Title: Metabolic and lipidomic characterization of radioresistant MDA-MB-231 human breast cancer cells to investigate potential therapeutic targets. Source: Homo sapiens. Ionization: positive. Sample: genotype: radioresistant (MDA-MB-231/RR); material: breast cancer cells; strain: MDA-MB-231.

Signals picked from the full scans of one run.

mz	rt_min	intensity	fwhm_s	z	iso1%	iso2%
616.8	0.01	1.9e4	2	-	-	-
628.4	0.02	1.9e4	1	-	-	-
799.6	0.02	3.8e4	5	-	-	-
827.0	0.03	2.4e4	2	-	-	-
778.6	0.03	2.0e4	1	-	-	-
1035.9	0.03	3.0e4	1	-	-	-
623.1	0.03	2.0e4	1	-	-	-
793.6	0.03	2.1e4	2	-	-	-
1170.2	0.03	2.1e4	1	-	-	-
1033.0	0.03	1.9e4	2	-	-	-
844.7	0.03	1.9e4	3	-	-	-
839.6	0.03	1.9e4	1	-	-	-
832.9	0.03	3.8e4	1	-	-	-
508.6	0.03	2.3e4	2	-	-	-
1086.7	0.03	2.3e4	0	-	-	-
813.6	0.03	2.3e4	5	-	-	-
1008.4	0.03	2.3e4	4	-	-	-
830.9	0.03	2.3e4	12	-	-	-
523.3	0.03	2.2e4	2	-	-	-
504.6	0.03	2.2e4	9	-	-	-
792.3	0.03	2.1e4	5	-	-	-
894.0	0.03	2.1e4	3	-	-	-
1056.7	0.03	1.9e4	1	-	-	-
1028.5	0.03	1.9e4	1	-	-	-
1086.2	0.03	1.9e4	3	-	-	-
820.4	0.03	3.7e4	1	-	-	-
1014.7	0.03	3.3e4	5	-	-	-
733.8	0.03	2.8e4	1	-	-	-
842.9	0.03	2.4e4	9	-	-	-
1058.2	0.03	2.1e4	2	-	-	-
896.7	0.04	3.1e4	3	-	-	-
1068.8	0.04	2.4e4	2	-	-	-
580.5	0.04	2.2e4	2	-	-	-
625.4	0.04	2.1e4	4	-	-	-
1042.8	0.04	2.1e4	4	-	-	-
1036.7	0.04	3.3e4	1	-	-	-
810.5	0.04	2.7e4	4	-	-	-
764.3	0.04	2.5e4	5	-	-	-
704.5	0.04	2.5e4	4	-	-	-
632.9	0.04	2.3e4	4	-	-	-
